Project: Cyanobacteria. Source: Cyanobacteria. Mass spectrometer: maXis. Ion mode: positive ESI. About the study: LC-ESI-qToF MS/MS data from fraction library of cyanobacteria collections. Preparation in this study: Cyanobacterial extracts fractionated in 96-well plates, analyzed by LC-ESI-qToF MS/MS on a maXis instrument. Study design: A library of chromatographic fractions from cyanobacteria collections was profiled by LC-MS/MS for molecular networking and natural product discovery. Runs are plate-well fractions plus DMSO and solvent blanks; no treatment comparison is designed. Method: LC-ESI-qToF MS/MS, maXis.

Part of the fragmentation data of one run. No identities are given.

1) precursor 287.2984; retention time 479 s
mz,intensity
105.071,346
177.893,423
207.174,480
220.934,999
222.976,365
268.293,355
285.059,365

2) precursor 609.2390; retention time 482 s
mz,intensity
280.160,465
325.230,445
329.132,515
476.236,524
477.228,515
486.244,524
487.228,455
504.258,495
515.248,584
517.235,505
521.235,495
531.232,485
532.242,673
532.290,821
544.838,584
549.249,999
550.252,950
559.233,940
577.269,554
578.249,603
587.242,455
606.885,702

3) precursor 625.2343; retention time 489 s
mz,intensity
107.968,490
226.957,897
288.922,999
299.100,490
304.261,469
307.117,490
309.154,510
387.194,459
424.901,938
451.218,795
466.523,490
477.275,500
495.272,500
504.242,724
523.224,714
538.258,663
539.275,816
560.576,571
565.243,775
568.250,459
573.547,459
621.873,479

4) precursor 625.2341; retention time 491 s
mz,intensity
175.111,544
226.952,777
288.924,566
301.165,510
305.181,577
424.897,999
435.975,544
451.972,599
465.235,588
479.234,500
493.253,744
497.987,521
503.243,810
504.273,710
506.237,577
512.890,632
521.259,510
539.257,610
547.224,688
566.261,788
580.825,544
623.375,732

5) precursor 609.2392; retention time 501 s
mz,intensity
97.065,552
185.140,644
226.949,684
277.979,644
336.928,920
347.779,539
443.161,578
460.214,578
460.278,644
470.216,644
476.215,999
477.216,539
494.278,591
515.241,617
531.177,578
531.248,723
540.300,591
549.793,605
559.230,670
591.252,959
594.246,552
606.809,617

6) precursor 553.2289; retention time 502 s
mz,intensity
105.073,494
143.086,538
175.077,472
179.111,461
185.099,516
193.108,494
223.148,636
226.958,867
229.107,505
251.148,505
255.109,571
299.201,614
355.210,494
357.157,472
411.976,472
419.193,527
450.104,538
514.682,505
534.307,571
539.223,505
551.362,560
551.399,999

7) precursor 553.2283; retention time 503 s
mz,intensity
165.093,999
173.137,716
175.072,783
179.114,799
181.160,699
202.095,982
243.102,832
263.106,732
288.934,849
299.193,716
313.171,716
372.165,732
419.181,783
447.651,916
457.741,699
461.398,932
486.284,732
545.531,732
550.848,716
551.051,849
551.342,832
551.591,699

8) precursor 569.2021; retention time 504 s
mz,intensity
255.024,863
255.234,621
294.936,424
316.200,560
421.206,711
430.915,999
435.166,560
456.839,605
486.499,545
492.165,575
505.876,590
510.321,590

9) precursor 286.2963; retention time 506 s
mz,intensity
46.989,265
96.891,343
131.079,265
138.020,217
154.956,217
172.062,271
208.178,289
215.051,283
220.939,259
227.141,223
244.239,265
258.068,253
261.732,319
268.302,211
284.292,999

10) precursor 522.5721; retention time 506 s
mz,intensity
216.934,612
270.314,999
280.890,612
320.873,774
339.277,596
358.886,677
479.928,725
494.251,709

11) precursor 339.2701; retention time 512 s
mz,intensity
135.006,408
158.048,352
163.109,320
207.168,384
259.133,400
272.931,320
280.959,296
299.137,288
303.137,471
337.101,999
337.153,280
337.193,392

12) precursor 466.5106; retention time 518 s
mz,intensity
214.902,732
235.128,678
242.299,910
262.926,749
307.222,714
308.826,714
315.185,678
327.907,695
330.908,678
331.901,695
333.244,999
368.071,767
370.802,660
381.809,838
382.295,910
427.401,928
429.847,981
438.893,732
463.294,928
463.383,678
463.820,749
464.296,767

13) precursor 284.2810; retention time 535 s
mz,intensity
102.093,721
130.124,740
135.120,814
136.126,869
139.112,851
149.133,647
155.107,684
185.156,777
207.848,832
221.777,999
227.912,703
241.160,832
245.921,684
254.287,777
262.086,981
268.309,814
279.035,647

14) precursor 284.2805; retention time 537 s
mz,intensity
76.991,695
115.110,724
137.131,724
139.109,579
141.969,594
144.142,637
145.111,579
158.153,608
163.149,565
167.143,652
171.102,565
192.933,565
214.208,739
215.880,666
223.181,652
223.946,623
248.245,999
259.063,695
261.880,579
265.254,898
267.214,608
268.297,594

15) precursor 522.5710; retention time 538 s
mz,intensity
147.995,286
161.102,333
235.125,325
270.317,999
284.180,421
298.724,333
342.793,301
361.828,333
385.188,397
403.216,301
430.799,325
432.490,325
443.327,436
453.326,317
458.217,309
461.161,301
483.167,301
514.058,317
519.278,587
519.845,341
520.503,286
520.581,341

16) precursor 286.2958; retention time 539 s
mz,intensity
104.134,199
107.966,278
113.061,278
141.161,214
143.984,184
158.116,229
158.965,199
161.128,199
174.990,184
178.164,174
194.087,184
197.921,268
220.935,278
227.201,268
261.146,219
268.300,149
270.245,194
284.295,999
284.330,383

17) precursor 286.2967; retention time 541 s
mz,intensity
139.109,202
146.154,207
199.147,229
207.137,202
220.937,276
227.885,351
230.854,186
243.897,218
251.221,282
273.213,218
282.289,298
284.298,999

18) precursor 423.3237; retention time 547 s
mz,intensity
111.116,434
157.042,374
167.009,382
203.180,382
218.917,339
220.936,817
260.815,365
288.925,999
289.920,356
294.209,434
295.894,382
308.952,417
318.092,443
341.307,408
353.267,443
355.275,365
378.789,443
403.377,347
408.361,356
420.290,434
421.235,365
421.425,400

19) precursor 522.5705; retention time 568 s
mz,intensity
160.071,485
185.207,390
270.317,999
271.214,590
271.317,457
272.195,457
288.927,514
321.871,495
330.235,409
370.127,457
389.861,466
409.332,656
419.931,409
442.544,438
454.229,399
477.262,514
479.246,399
482.948,438
501.782,419
503.290,447
510.297,419
519.281,399

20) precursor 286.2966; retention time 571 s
mz,intensity
136.181,212
140.113,264
185.194,323
201.959,264
220.938,247
232.875,259
240.252,288
259.108,247
263.063,212
266.249,306
268.296,235
284.294,999
284.334,335

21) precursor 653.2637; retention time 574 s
mz,intensity
422.243,465
423.256,435
449.272,335
452.215,445
465.226,568
466.237,394
503.242,767
504.249,428
521.289,472
522.300,418
549.286,999
550.291,308
551.270,407
566.289,907
567.286,404
568.296,373
575.268,445
593.279,975
594.294,383
620.407,489
635.290,609
636.289,332

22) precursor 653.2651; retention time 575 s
mz,intensity
407.225,304
422.244,458
451.215,311
466.232,334
492.213,193
503.245,515
504.248,215
521.284,202
537.242,241
549.289,999
550.289,404
551.267,191
566.290,754
567.292,418
575.264,279
576.278,191
593.276,416
607.284,277
609.302,180
620.410,400
635.287,511
636.279,238

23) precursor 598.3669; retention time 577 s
mz,intensity
111.118,358
159.993,491
179.134,416
184.891,441
226.951,999
259.948,466
362.935,408
371.162,366
430.921,591
466.893,391
471.519,483
551.472,425
552.127,450
566.880,491
579.200,425
595.382,599
595.871,408
595.934,483
596.381,550
596.423,683
596.527,383
596.578,366

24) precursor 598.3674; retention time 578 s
mz,intensity
158.963,634
214.120,317
226.952,999
243.745,305
254.287,280
261.162,250
266.161,274
269.245,317
305.213,311
327.936,384
362.935,536
392.854,256
430.934,433
481.293,280
538.248,250
587.391,293
587.916,286
588.416,244
595.378,755
595.918,573
596.398,487
596.489,262

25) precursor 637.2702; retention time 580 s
mz,intensity
226.953,201
362.928,131
422.243,131
430.913,106
473.233,111
477.221,107
485.235,103
486.230,95
499.214,101
503.243,213
515.239,101
517.215,96
531.240,102
532.232,112
549.285,126
559.269,999
560.271,457
578.286,156
587.264,292
588.268,150
619.291,469
620.296,155

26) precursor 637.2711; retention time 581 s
mz,intensity
226.951,144
407.224,74
422.243,113
459.216,109
473.232,99
476.214,75
485.237,79
486.211,107
499.211,98
503.241,115
504.251,90
531.240,105
549.280,198
550.286,95
559.269,999
560.270,506
561.278,79
578.287,72
587.263,347
588.269,200
619.291,666
620.290,203

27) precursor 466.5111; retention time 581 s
mz,intensity
49.910,999
150.961,736
178.990,648
182.162,929
183.020,823
208.990,876
226.957,701
242.285,771
243.949,736
252.803,648
254.854,876
274.893,701
333.810,753
336.360,841
338.195,841
353.270,701
363.924,631
387.076,666
401.272,613
463.286,841
464.251,648

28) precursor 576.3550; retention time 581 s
mz,intensity
303.105,392
314.248,381
321.184,505
326.344,422
394.828,381
405.104,381
435.168,412
442.877,453
478.863,453
484.751,392
508.989,484
511.826,484
520.276,361
533.266,402
561.547,443
566.372,412
573.404,361
573.895,381
574.411,999

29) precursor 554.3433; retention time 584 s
mz,intensity
177.116,494
188.107,670
226.951,611
229.071,599
237.159,599
254.147,482
298.354,517
336.267,564
350.837,588
362.916,458
417.204,599
472.930,564
507.197,458
543.873,999
544.899,494
551.347,811
551.633,599
551.897,670
552.264,529
552.297,494
552.396,999
552.718,764

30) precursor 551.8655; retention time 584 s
mz,intensity
133.086,554
226.955,753
256.957,615
261.066,646
301.138,569
320.180,615
358.275,676
379.077,554
385.235,999
415.912,953
417.265,630
418.815,646
441.311,722
479.253,738
492.558,661
529.369,569
541.407,584
543.394,876
543.879,799
548.850,584
549.595,646
550.306,692

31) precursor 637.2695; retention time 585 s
mz,intensity
158.966,597
184.902,219
226.952,835
319.152,242
350.867,214
362.928,492
430.914,566
474.243,219
477.229,233
486.235,219
515.259,224
532.277,260
532.617,214
559.273,999
566.886,269
588.274,214
618.648,214
619.291,346
619.441,233
620.295,379
634.156,661
635.152,730

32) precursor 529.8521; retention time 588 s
mz,intensity
141.017,999
144.080,981
191.107,714
219.109,892
226.947,696
232.035,945
244.846,839
297.821,856
315.139,624
359.172,749
395.240,981
402.295,642
430.912,624
436.237,624
451.795,839
465.205,714
471.321,749
479.439,731
482.285,785
521.382,678
522.377,803
527.804,749

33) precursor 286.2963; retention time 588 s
mz,intensity
98.071,886
109.096,830
137.133,811
193.879,999
215.198,830
216.916,660
220.939,603
223.026,735
243.232,811
269.297,792
284.141,716
284.329,849

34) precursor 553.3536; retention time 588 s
mz,intensity
214.152,445
242.940,386
257.288,415
258.020,386
273.142,405
316.189,425
317.106,376
352.904,376
407.741,396
408.755,366
453.437,366
484.262,386
509.528,415
510.010,524
518.852,554
521.635,386
543.385,405
545.228,485
550.628,603
551.352,910
551.515,376
551.645,999

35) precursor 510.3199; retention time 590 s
mz,intensity
141.001,173
158.963,350
185.129,198
199.124,188
210.115,170
226.952,170
306.909,220
336.263,198
336.759,173
373.722,184
374.880,224
453.781,263
499.350,242
499.392,191
499.859,296
507.325,220
507.860,361
508.326,289
508.371,177
508.549,999
508.576,703
508.660,191

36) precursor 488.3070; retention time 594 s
mz,intensity
89.059,419
90.977,561
133.087,400
148.005,400
188.103,580
210.109,438
216.922,419
226.957,647
273.777,495
301.169,409
351.701,419
354.903,419
417.280,533
445.152,428
449.390,409
477.844,999
478.332,828
485.279,837
485.322,628
485.785,485
485.875,542
486.312,409

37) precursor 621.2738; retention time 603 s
mz,intensity
128.955,232
158.968,160
200.987,163
311.297,146
341.086,146
420.869,156
421.829,198
461.232,371
462.222,156
486.866,153
488.232,173
505.219,146
522.617,153
534.256,170
561.286,999
562.283,458
563.314,149
590.283,208
594.272,354
618.425,340
619.443,212
619.540,153

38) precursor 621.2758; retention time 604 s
mz,intensity
216.094,142
221.925,135
229.140,145
433.239,135
437.901,125
447.214,231
460.223,162
461.242,167
462.238,152
473.247,223
477.263,140
493.233,125
521.245,186
533.250,241
533.316,167
551.002,125
561.284,999
562.292,550
563.293,309
593.279,140
593.344,160
618.431,147

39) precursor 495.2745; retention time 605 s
mz,intensity
158.963,299
226.955,999
231.197,258
288.928,222
311.216,191
313.845,191
330.949,252
355.302,191
359.852,206
371.141,381
380.248,211
406.955,242
408.800,196
414.267,216
424.898,211
430.909,227
433.337,232
453.791,345
475.227,237
492.550,567
493.235,206
493.546,268

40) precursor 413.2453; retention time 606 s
mz,intensity
106.952,403
136.124,365
159.116,355
259.192,355
301.147,327
371.176,442
403.902,461
410.472,403
411.314,442
411.477,999

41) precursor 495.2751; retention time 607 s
mz,intensity
108.085,204
158.966,304
226.952,999
257.247,158
262.796,158
288.921,177
294.942,330
321.866,161
329.173,196
335.111,188
359.127,188
362.934,507
385.177,158
433.473,169
437.668,196
442.930,188
460.791,181
463.289,242
492.262,173
492.550,184
493.278,192
493.535,173

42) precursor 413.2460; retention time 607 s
mz,intensity
109.107,548
110.105,999
111.110,397
127.111,763
129.113,484
162.909,537
186.220,548
187.226,505
189.014,441
296.898,419
301.141,548
303.145,451
311.230,505
335.986,473
343.133,419
356.815,397
358.015,397
363.280,430
371.165,397
393.367,505
411.306,537
411.465,548

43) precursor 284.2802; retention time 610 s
mz,intensity
103.129,447
111.118,368
123.115,324
133.083,421
138.842,403
150.932,307
163.148,386
185.791,368
197.124,368
199.234,403
202.857,333
219.033,307
230.045,394
243.130,324
243.876,421
245.887,386
256.316,429
268.114,394
268.303,999
274.875,543
280.010,421

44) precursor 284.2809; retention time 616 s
mz,intensity
89.929,808
104.885,573
124.915,514
160.143,838
178.037,617
181.165,646
182.040,646
215.148,734
219.180,529
223.914,646
229.126,661
240.155,514
243.880,529
245.080,617
245.882,999
266.283,558
276.227,778

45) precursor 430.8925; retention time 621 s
mz,intensity
141.993,121
158.964,240
226.950,999
227.964,110
228.953,101
228.980,85
252.877,101
294.937,80
298.877,98
391.117,110
397.253,101
415.247,85
428.228,87
428.305,82
429.183,91
429.324,55

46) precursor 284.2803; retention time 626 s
mz,intensity
116.069,846
137.096,626
158.958,677
159.991,660
162.907,762
169.127,610
171.105,999
173.097,829
183.204,694
185.075,677
191.099,779
213.888,626
220.874,762
233.964,592
243.093,660
263.891,863
265.266,626
268.300,745
281.908,779
282.280,423

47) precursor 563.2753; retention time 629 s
mz,intensity
158.964,633
226.953,999
282.095,244
288.867,244
351.224,239
362.926,599
388.837,244
430.910,699
433.195,550
436.255,244
447.216,266
447.263,239
462.249,278
517.270,311
517.308,250
534.261,405
535.263,455
535.303,400
536.313,594
554.173,244
560.407,455
561.394,794

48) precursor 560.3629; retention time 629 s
mz,intensity
184.883,236
207.865,236
221.916,230
226.955,258
260.076,280
275.859,258
298.935,230
354.901,241
409.230,230
424.918,236
434.247,291
435.252,395
447.221,236
449.235,252
461.233,577
462.238,412
491.476,230
492.160,252
507.281,307
525.265,236
535.276,999
557.449,329

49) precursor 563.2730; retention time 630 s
mz,intensity
90.956,258
226.954,892
288.914,264
294.938,522
362.924,999
419.205,342
421.233,275
427.901,264
434.204,567
435.257,421
436.255,741
447.225,410
461.234,684
493.118,275
517.181,247
534.260,589
535.267,741
535.302,628
536.264,555
536.299,393
549.278,297
561.401,550

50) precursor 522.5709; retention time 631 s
mz,intensity
133.980,280
205.126,250
221.141,286
222.765,244
233.110,238
252.878,256
270.319,999
271.322,298
277.953,244
300.200,262
308.903,286
320.862,621
384.771,298
385.193,262
388.851,767
422.768,262
438.986,280
485.297,244
485.802,274
489.300,274
506.821,274
519.457,244

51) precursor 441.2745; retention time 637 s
mz,intensity
135.048,87
186.225,99
198.232,77
214.263,106
226.950,81
264.902,99
281.289,120
301.697,130
306.901,79
315.153,175
360.365,83
371.160,205
371.197,81
373.690,89
375.203,87
399.193,81
438.276,93
438.392,102
438.455,100
438.502,999
439.358,99
439.505,711

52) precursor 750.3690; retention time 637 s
mz,intensity
131.960,31
158.969,37
201.010,38
226.952,75
319.137,34
442.881,38
480.921,32
504.277,37
575.511,44
633.305,31
653.314,38
693.343,51
694.353,38
695.329,40
709.378,999
710.383,481
711.380,545
712.381,260
713.396,50
714.381,33
746.850,57
747.851,73

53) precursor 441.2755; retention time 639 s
mz,intensity
129.988,135
135.046,128
139.037,101
158.961,108
175.033,99
177.161,99
227.159,101
279.178,108
299.810,105
308.892,99
315.161,94
346.045,112
371.161,334
375.092,117
387.289,117
394.873,117
406.225,117
436.654,117
438.273,99
438.504,999
439.304,108
439.506,696

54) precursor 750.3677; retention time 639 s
mz,intensity
158.963,26
226.952,90
306.073,24
336.190,25
362.925,36
441.315,26
471.142,26
653.313,68
656.325,38
688.892,27
693.345,64
695.349,34
695.405,26
696.362,30
709.382,999
710.385,440
711.383,478
712.384,201
714.390,38
746.423,29
746.844,37
747.848,92

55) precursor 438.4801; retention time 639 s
mz,intensity
186.087,450
197.919,562
214.255,537
297.022,450
301.201,537
305.224,724
316.165,687
371.167,999
390.861,487
399.351,450
427.400,437

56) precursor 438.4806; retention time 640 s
mz,intensity
184.891,307
226.954,999
232.979,359
235.141,307
237.009,359
253.876,420
295.125,394
314.670,447
315.146,307
315.662,482
321.861,289
322.872,438
339.057,420
357.166,508
359.395,359
371.164,710
372.159,254
373.156,333
377.400,420
399.100,359
406.216,350
435.718,333

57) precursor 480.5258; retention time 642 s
mz,intensity
199.132,240
220.126,213
248.120,207
261.111,207
270.281,191
286.309,267
290.795,191
311.124,218
320.864,224
341.108,224
343.137,251
353.107,229
413.266,235
436.374,191
441.296,999
442.303,633
442.352,218
443.302,169
445.783,218
478.555,196

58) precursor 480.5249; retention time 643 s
mz,intensity
171.066,156
216.925,169
226.951,143
242.286,535
254.284,165
256.300,441
270.311,174
311.170,178
325.066,201
346.929,178
361.227,169
371.159,160
385.231,165
407.826,192
441.298,999
441.335,174
442.295,250
478.281,210

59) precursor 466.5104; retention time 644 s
mz,intensity
140.999,671
158.964,460
175.951,526
193.086,486
226.960,671
240.262,539
242.289,697
253.004,513
265.964,618
270.316,513
294.934,513
299.284,657
346.838,565
350.815,618
400.797,473
407.832,500
409.884,605
425.334,631
428.302,579
463.269,999
463.779,697
464.246,473

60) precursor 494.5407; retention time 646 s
mz,intensity
190.918,219
219.127,228
221.034,197
226.261,188
226.952,999
242.280,215
270.316,394
282.306,237
288.926,285
297.002,193
338.384,228
362.928,478
363.801,276
376.899,197
410.869,219
465.782,263
490.863,202
491.328,228
491.804,223
492.259,237
492.549,403
492.813,215

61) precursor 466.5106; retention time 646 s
mz,intensity
184.887,582
189.129,686
226.952,701
240.271,552
242.241,552
243.944,567
376.212,611
411.352,656
414.810,611
460.659,552
463.269,805
463.300,999
463.781,880
464.237,671
464.313,388

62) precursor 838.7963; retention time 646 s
mz,intensity
158.967,257
167.009,101
184.129,103
226.952,999
252.871,84
263.125,105
269.962,95
294.944,105
352.259,103
362.927,132
363.938,97
422.122,88
423.894,86
431.942,84
472.901,86
491.283,113
496.840,92
498.910,121
566.883,382
635.905,99
669.171,90
702.871,282

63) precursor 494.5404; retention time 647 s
mz,intensity
141.164,132
158.963,157
226.952,999
234.991,232
238.900,161
240.274,171
242.285,189
270.314,171
318.797,185
358.144,143
360.226,153
362.920,260
405.158,185
425.132,139
430.987,139
447.773,161
453.788,282
458.278,196
491.176,139
491.331,182
492.270,153
492.549,243
